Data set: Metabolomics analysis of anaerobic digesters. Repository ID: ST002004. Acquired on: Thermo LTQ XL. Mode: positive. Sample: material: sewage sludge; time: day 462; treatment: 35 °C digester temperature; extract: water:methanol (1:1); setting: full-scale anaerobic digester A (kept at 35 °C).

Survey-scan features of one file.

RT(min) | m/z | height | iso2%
0.10 | 88.075 | 3.7e5 | -
0.14 | 59.060 | 2.0e5 | -
0.16 | 60.044 | 3.4e5 | -
0.21 | 553.207 | 9.5e3 | -
0.22 | 60.044 | 3.4e5 | -
0.25 | 60.044 | 3.5e5 | -
0.27 | 288.117 | 7.9e3 | -
0.29 | 286.107 | 9.2e3 | -
0.30 | 210.993 | 7.9e3 | -
0.32 | 59.060 | 2.2e5 | -
0.32 | 164.110 | 1.3e5 | 4
0.35 | 124.087 | 8.0e3 | -
0.38 | 336.310 | 4.4e4 | -
0.38 | 364.341 | 4.2e4 | -
0.38 | 262.929 | 9.3e3 | -
0.40 | 344.225 | 1.6e5 | -
0.40 | 358.240 | 4.5e4 | -
0.40 | 380.336 | 3.0e4 | -
0.40 | 408.368 | 2.7e4 | -
0.41 | 330.209 | 2.2e5 | 3
0.41 | 268.103 | 1.4e5 | 5
0.41 | 316.194 | 3.6e4 | -
0.41 | 180.976 | 1.3e4 | -
0.43 | 452.393 | 2.4e4 | -
0.43 | 351.138 | 9.1e3 | -
0.44 | 424.362 | 3.1e4 | -
0.44 | 604.496 | 1.1e4 | -
0.44 | 590.479 | 1.1e4 | -
0.46 | 60.044 | 3.2e5 | -
0.48 | 149.022 | 1.2e4 | -
0.48 | 81.044 | 7.7e3 | -
0.49 | 88.075 | 3.8e5 | -
0.49 | 260.933 | 6.7e4 | -
0.49 | 74.096 | 6.2e4 | -
0.49 | 287.116 | 4.8e4 | -
0.49 | 634.506 | 2.7e4 | -
0.49 | 468.388 | 2.0e4 | -
0.49 | 496.420 | 2.0e4 | -
0.49 | 620.490 | 1.7e4 | -
0.51 | 105.042 | 1.3e4 | -
0.51 | 648.522 | 1.0e4 | -
0.52 | 101.071 | 1.6e4 | -
0.52 | 118.086 | 1.1e4 | -
0.54 | 60.044 | 3.2e5 | -
0.54 | 114.091 | 1.2e4 | -
0.54 | 540.446 | 9.4e3 | -
0.55 | 536.436 | 5.9e4 | -
0.55 | 427.377 | 5.0e4 | 50
0.55 | 391.284 | 1.7e4 | -
0.55 | 512.414 | 1.5e4 | -
0.55 | 471.103 | 1.0e4 | -
0.57 | 59.060 | 1.7e5 | -
0.57 | 270.279 | 2.3e4 | -
0.57 | 368.028 | 1.2e4 | -
0.57 | 397.294 | 8.7e3 | -
0.58 | 372.274 | 2.1e4 | -
0.58 | 245.988 | 1.2e4 | -
0.58 | 133.027 | 1.2e4 | -
0.58 | 310.241 | 9.0e3 | -
0.60 | 333.300 | 5.9e4 | -
0.60 | 277.128 | 2.8e4 | -
0.60 | 267.172 | 1.8e4 | -
0.60 | 228.961 | 1.3e4 | -
0.60 | 322.186 | 1.2e4 | -
0.60 | 568.426 | 1.0e4 | -
0.60 | 361.331 | 7.9e3 | -
0.62 | 308.170 | 3.5e4 | -
0.62 | 391.342 | 1.5e4 | -
0.62 | 347.315 | 1.3e4 | -
0.62 | 296.225 | 8.3e3 | -
0.62 | 315.195 | 8.0e3 | -
0.63 | 540.533 | 5.5e4 | -
0.63 | 350.326 | 3.5e4 | -
0.63 | 291.143 | 2.6e4 | -
0.63 | 364.342 | 2.4e4 | -
0.63 | 566.549 | 1.8e4 | -
0.63 | 466.410 | 1.4e4 | -
0.63 | 538.518 | 1.2e4 | -
0.65 | 287.116 | 4.4e4 | -
0.65 | 568.565 | 4.0e4 | -
0.65 | 336.310 | 2.9e4 | -
0.65 | 554.549 | 2.7e4 | -
0.65 | 526.518 | 2.6e4 | -
0.65 | 319.284 | 2.0e4 | -
0.65 | 249.206 | 1.4e4 | -
0.65 | 552.534 | 1.2e4 | -
0.65 | 275.175 | 9.6e3 | -
0.65 | 512.502 | 9.4e3 | -
0.65 | 291.253 | 7.9e3 | -
0.66 | 432.238 | 9.0e4 | -
0.66 | 415.211 | 7.0e4 | -
0.66 | 233.174 | 8.8e3 | -
0.66 | 422.384 | 8.8e3 | -
0.68 | 445.232 | 2.3e4 | -
0.68 | 425.136 | 2.3e4 | -
0.68 | 474.248 | 2.2e4 | -
0.68 | 235.154 | 2.1e4 | -
0.68 | 357.311 | 1.7e4 | -
0.68 | 216.159 | 1.2e4 | -
0.68 | 293.195 | 1.2e4 | -
0.68 | 291.216 | 8.6e3 | -
0.69 | 60.044 | 3.0e5 | -
0.69 | 394.352 | 2.3e4 | -
0.69 | 377.326 | 1.5e4 | -
0.69 | 536.503 | 8.1e3 | -
0.71 | 228.195 | 9.3e4 | -
0.71 | 584.560 | 8.1e4 | -
0.71 | 258.242 | 6.6e4 | -
0.71 | 380.337 | 3.0e4 | -
0.71 | 363.310 | 2.1e4 | -
0.71 | 598.575 | 1.9e4 | -
0.71 | 227.127 | 1.2e4 | -
0.71 | 298.274 | 1.1e4 | -
0.71 | 124.087 | 1.1e4 | -
0.71 | 524.452 | 1.1e4 | -
0.71 | 326.305 | 1.1e4 | -
0.71 | 235.190 | 1.0e4 | -
0.71 | 568.528 | 8.9e3 | -
0.71 | 582.544 | 8.0e3 | -
0.72 | 570.544 | 8.3e4 | -
0.72 | 556.529 | 3.8e4 | -
0.72 | 237.102 | 2.3e4 | -
0.72 | 214.180 | 1.8e4 | -
0.72 | 542.513 | 1.5e4 | -
0.72 | 221.174 | 1.4e4 | -
0.72 | 459.350 | 1.2e4 | -
0.72 | 278.117 | 8.6e3 | -
0.74 | 88.075 | 3.3e5 | -
0.74 | 207.159 | 1.9e5 | 6
0.74 | 224.185 | 3.5e4 | -
0.74 | 81.988 | 2.1e4 | -
0.74 | 243.170 | 2.1e4 | -
0.74 | 452.394 | 1.8e4 | -
0.74 | 200.164 | 1.1e4 | -
0.74 | 195.122 | 1.1e4 | -
0.74 | 279.216 | 9.6e3 | -
0.74 | 287.058 | 9.3e3 | -
0.74 | 211.133 | 9.0e3 | -
0.74 | 225.148 | 8.2e3 | -
0.74 | 104.992 | 8.0e3 | -
0.75 | 159.043 | 6.3e4 | -
0.75 | 249.169 | 3.5e4 | -
0.75 | 231.159 | 3.4e4 | -
0.75 | 438.379 | 3.2e4 | -
0.75 | 142.016 | 2.8e4 | -
0.75 | 191.127 | 2.6e4 | -
0.75 | 115.075 | 1.8e4 | -
0.75 | 271.151 | 1.2e4 | -
0.75 | 266.196 | 1.0e4 | -
0.77 | 424.363 | 4.0e4 | -
0.77 | 324.238 | 3.6e4 | -
0.77 | 115.075 | 1.4e4 | -
0.77 | 179.972 | 1.1e4 | -
0.79 | 88.075 | 2.9e5 | -
0.79 | 144.982 | 1.0e5 | -
0.79 | 172.133 | 6.6e4 | -
0.79 | 288.253 | 5.6e4 | -
0.79 | 287.116 | 5.3e4 | -
0.79 | 502.373 | 4.3e4 | -
0.79 | 382.280 | 4.3e4 | -
0.79 | 498.363 | 3.6e4 | -
0.79 | 146.980 | 3.1e4 | -
0.79 | 440.321 | 3.0e4 | -
0.79 | 496.420 | 2.8e4 | -
0.79 | 286.238 | 1.7e4 | -
0.79 | 186.148 | 1.1e4 | -
0.80 | 193.143 | 2.1e5 | -
0.80 | 297.242 | 1.3e5 | -
0.80 | 442.337 | 1.0e5 | -
0.80 | 295.227 | 9.6e4 | -
0.80 | 500.378 | 9.2e4 | -
0.80 | 384.295 | 9.0e4 | -
0.80 | 273.167 | 5.7e4 | -
0.80 | 168.138 | 5.2e4 | -
0.80 | 482.404 | 4.5e4 | -
0.80 | 468.389 | 3.7e4 | -
0.80 | 540.409 | 8.0e3 | -
0.82 | 272.258 | 2.4e5 | -
0.82 | 244.190 | 7.3e4 | -
0.82 | 616.462 | 4.9e4 | -
0.82 | 284.222 | 4.9e4 | -
0.82 | 512.414 | 4.6e4 | -
0.82 | 114.091 | 4.2e4 | -
0.82 | 570.457 | 4.0e4 | -
0.82 | 356.264 | 3.6e4 | -
0.82 | 400.290 | 3.4e4 | -
0.82 | 331.209 | 3.1e4 | -
0.82 | 614.446 | 2.7e4 | -
0.82 | 347.204 | 2.6e4 | -
0.82 | 242.175 | 1.7e4 | -
0.82 | 584.472 | 1.7e4 | -
0.82 | 672.489 | 1.6e4 | -
0.82 | 308.096 | 1.5e4 | -
0.82 | 196.169 | 1.0e4 | -
0.82 | 269.100 | 7.9e3 | -
0.83 | 258.242 | 1.6e5 | -
0.83 | 300.289 | 1.0e5 | -
0.83 | 556.404 | 2.9e4 | -
0.83 | 326.377 | 2.9e4 | -
0.83 | 223.154 | 2.2e4 | -
0.83 | 585.425 | 1.4e4 | -
0.83 | 268.097 | 1.4e4 | -
0.83 | 267.180 | 1.2e4 | -
0.83 | 66.149 | 9.7e3 | -
0.83 | 194.571 | 8.4e3 | -
0.83 | 572.399 | 8.1e3 | -
0.85 | 406.202 | 2.9e5 | -
0.85 | 304.299 | 5.1e4 | -
0.85 | 165.109 | 3.3e4 | -
0.85 | 289.256 | 8.5e3 | -
0.85 | 430.301 | 8.4e3 | -
0.86 | 358.367 | 3.1e4 | -
0.86 | 124.086 | 3.0e4 | -
0.86 | 399.358 | 1.7e4 | -
0.88 | 123.091 | 1.3e5 | -
0.88 | 118.086 | 1.7e4 | -
0.88 | 246.206 | 1.1e4 | -
0.89 | 101.071 | 3.4e4 | -
0.89 | 334.295 | 1.9e4 | -
0.91 | 330.336 | 3.8e4 | -
0.91 | 165.113 | 3.0e4 | -
0.91 | 59.061 | 1.0e4 | -
0.91 | 59.059 | 9.5e3 | -
0.92 | 328.321 | 2.0e4 | -
0.92 | 199.180 | 1.0e4 | -
0.94 | 227.175 | 3.8e4 | -
0.95 | 302.305 | 4.4e4 | -
0.95 | 130.158 | 3.8e4 | -
0.95 | 372.347 | 1.6e4 | -
0.97 | 168.068 | 8.8e3 | -
0.98 | 79.989 | 1.8e5 | -
0.98 | 83.060 | 6.6e4 | -
0.98 | 287.116 | 3.1e4 | -
0.98 | 370.331 | 1.4e4 | -
1.00 | 285.046 | 6.0e4 | -
1.00 | 283.049 | 4.3e4 | -
1.00 | 88.063 | 2.7e4 | -
1.00 | 288.110 | 1.7e4 | -
1.00 | 230.046 | 1.5e4 | -
1.00 | 122.096 | 1.2e4 | -
1.00 | 105.090 | 1.2e4 | -
1.00 | 141.066 | 1.1e4 | -
1.01 | 709.072 | 1.0e5 | -
1.01 | 336.053 | 4.2e4 | -
1.01 | 344.041 | 7.7e3 | -
1.03 | 195.122 | 1.3e5 | -
1.03 | 74.096 | 7.4e4 | -
1.03 | 181.037 | 4.7e4 | -
1.03 | 287.028 | 9.5e3 | -
1.03 | 71.037 | 9.0e3 | -
1.04 | 177.043 | 3.1e5 | -
1.04 | 338.050 | 9.6e4 | -
1.04 | 719.058 | 4.5e4 | -
1.04 | 234.040 | 1.1e4 | -
1.04 | 196.067 | 1.0e4 | -
1.04 | 131.081 | 8.7e3 | -
1.06 | 716.060 | 1.2e4 | -
1.07 | 114.091 | 1.7e4 | -
1.07 | 173.078 | 1.5e4 | -
1.09 | 408.367 | 9.2e3 | -
1.09 | 165.112 | 8.8e3 | -
1.10 | 118.086 | 9.9e3 | -
1.12 | 380.337 | 7.8e3 | -
1.13 | 82.052 | 9.6e3 | -
1.13 | 105.042 | 9.0e3 | -
1.13 | 81.044 | 7.9e3 | -
1.16 | 714.063 | 1.6e4 | -
1.18 | 127.050 | 1.9e4 | -
1.19 | 59.060 | 3.3e5 | -
1.19 | 122.096 | 9.8e3 | -
1.21 | 79.029 | 8.1e3 | -
1.22 | 179.040 | 2.9e5 | -
1.22 | 713.066 | 2.6e5 | -
1.22 | 711.069 | 2.3e5 | -
1.22 | 715.063 | 2.0e5 | -
1.22 | 717.060 | 1.0e5 | -
1.22 | 340.047 | 7.5e4 | -
1.22 | 287.043 | 4.3e4 | -
1.22 | 243.097 | 2.0e4 | -
1.22 | 232.043 | 2.0e4 | -
1.22 | 289.040 | 1.7e4 | -
1.22 | 196.066 | 1.0e4 | -
1.22 | 194.069 | 1.0e4 | -
1.22 | 165.113 | 9.4e3 | -
1.24 | 721.054 | 1.5e4 | -
1.25 | 88.063 | 1.7e4 | -
1.25 | 105.090 | 1.0e4 | -
1.27 | 377.326 | 9.4e3 | -
1.27 | 397.294 | 8.2e3 | -
1.32 | 424.362 | 1.0e4 | -
1.33 | 59.060 | 2.7e5 | -
1.33 | 179.040 | 1.7e5 | -
1.35 | 88.063 | 1.2e4 | -
1.36 | 168.122 | 6.6e4 | -
1.36 | 415.324 | 7.9e3 | -
1.38 | 482.404 | 1.6e4 | -
1.42 | 79.989 | 1.7e5 | -
1.42 | 151.096 | 1.5e5 | -
1.42 | 212.149 | 6.8e4 | -
1.42 | 89.059 | 8.4e3 | -
1.42 | 165.113 | 7.7e3 | -
1.44 | 707.075 | 2.6e4 | -
1.44 | 114.091 | 1.0e4 | -
1.45 | 64.015 | 1.9e5 | -
1.48 | 502.372 | 1.3e4 | -
1.51 | 210.133 | 3.8e4 | -
1.51 | 458.346 | 2.4e4 | -
1.51 | 287.116 | 1.8e4 | -
1.51 | 438.378 | 1.8e4 | -
1.51 | 215.088 | 1.2e4 | -
1.51 | 101.071 | 1.2e4 | -
1.51 | 378.321 | 9.4e3 | -
1.51 | 194.069 | 7.9e3 | -
1.53 | 274.273 | 3.9e5 | -
1.53 | 79.989 | 2.2e5 | -
1.53 | 217.104 | 4.7e4 | -
1.53 | 193.106 | 1.6e4 | -
1.53 | 394.352 | 1.6e4 | -
1.54 | 175.096 | 6.1e4 | -
1.54 | 82.052 | 9.6e3 | -
1.54 | 81.044 | 9.0e3 | -
1.56 | 64.015 | 2.1e5 | -
1.56 | 105.042 | 9.5e3 | -
1.59 | 159.043 | 3.7e4 | -
1.62 | 142.016 | 2.5e4 | -
1.63 | 59.060 | 2.6e5 | -
1.63 | 64.015 | 2.4e5 | -
1.65 | 124.086 | 1.5e4 | -
1.68 | 59.060 | 2.3e5 | -
1.68 | 245.076 | 1.3e4 | -
1.71 | 59.060 | 2.3e5 | -
1.71 | 79.989 | 2.3e5 | -
1.71 | 275.277 | 4.7e4 | -
1.76 | 165.113 | 8.1e3 | -
1.77 | 179.040 | 1.3e5 | -
1.77 | 101.070 | 9.7e3 | -
1.79 | 496.419 | 8.7e3 | -
1.79 | 391.283 | 8.0e3 | -
1.79 | 144.138 | 7.7e3 | -
1.80 | 194.069 | 9.7e3 | -
1.82 | 79.989 | 2.7e5 | -
1.82 | 59.060 | 2.4e5 | -
1.83 | 81.987 | 1.0e4 | -
1.83 | 468.388 | 8.4e3 | -
1.85 | 114.091 | 1.4e4 | -
1.91 | 318.299 | 1.3e4 | -
1.91 | 101.070 | 8.2e3 | -
1.92 | 59.060 | 2.5e5 | -
1.94 | 60.044 | 2.4e5 | -
1.95 | 122.096 | 9.1e3 | -
1.97 | 59.060 | 2.6e5 | -
1.98 | 79.989 | 2.8e5 | -
1.98 | 64.015 | 2.6e5 | -
2.00 | 165.113 | 1.2e4 | -
2.02 | 95.023 | 8.8e3 | -
2.02 | 483.407 | 7.8e3 | -
2.08 | 59.060 | 2.6e5 | -
2.08 | 306.263 | 2.3e4 | -
2.08 | 81.987 | 1.3e4 | -
2.08 | 82.052 | 9.5e3 | -
2.09 | 452.393 | 8.2e3 | -
2.14 | 59.060 | 2.3e5 | -
2.14 | 266.124 | 3.9e4 | -
2.14 | 88.063 | 1.0e4 | -
2.15 | 64.015 | 2.6e5 | -
2.18 | 240.152 | 1.4e4 | -
2.20 | 60.044 | 2.5e5 | -
2.20 | 114.091 | 1.1e4 | -
2.23 | 324.069 | 1.1e4 | -
2.24 | 239.148 | 1.2e5 | -
2.26 | 59.060 | 2.7e5 | -
2.26 | 200.902 | 1.1e4 | -
2.27 | 64.015 | 3.1e5 | -
2.27 | 136.061 | 5.1e4 | -
2.30 | 733.995 | 8.2e3 | -
2.32 | 79.989 | 3.6e5 | -
2.32 | 256.175 | 6.6e4 | -
2.34 | 242.284 | 3.5e4 | -
2.34 | 56.049 | 9.0e3 | -
2.34 | 105.042 | 8.1e3 | -
2.35 | 60.044 | 2.8e5 | -
2.35 | 254.159 | 4.0e4 | -
2.35 | 81.044 | 9.1e3 | -
2.41 | 159.043 | 2.4e4 | -
2.41 | 287.116 | 1.4e4 | -
2.41 | 206.900 | 1.3e4 | -
2.43 | 79.989 | 3.3e5 | -
2.43 | 234.040 | 9.2e3 | -
2.44 | 164.109 | 1.3e5 | -
2.44 | 136.061 | 6.3e4 | -
2.44 | 204.903 | 8.0e3 | -
2.46 | 64.015 | 2.8e5 | -
2.47 | 252.115 | 9.9e3 | -
2.47 | 731.999 | 8.6e3 | -
2.47 | 287.029 | 8.2e3 | -
2.49 | 196.067 | 8.9e3 | -
2.49 | 512.414 | 8.7e3 | -
2.49 | 257.178 | 8.5e3 | -
2.50 | 79.989 | 2.6e5 | -
2.52 | 59.060 | 2.7e5 | -
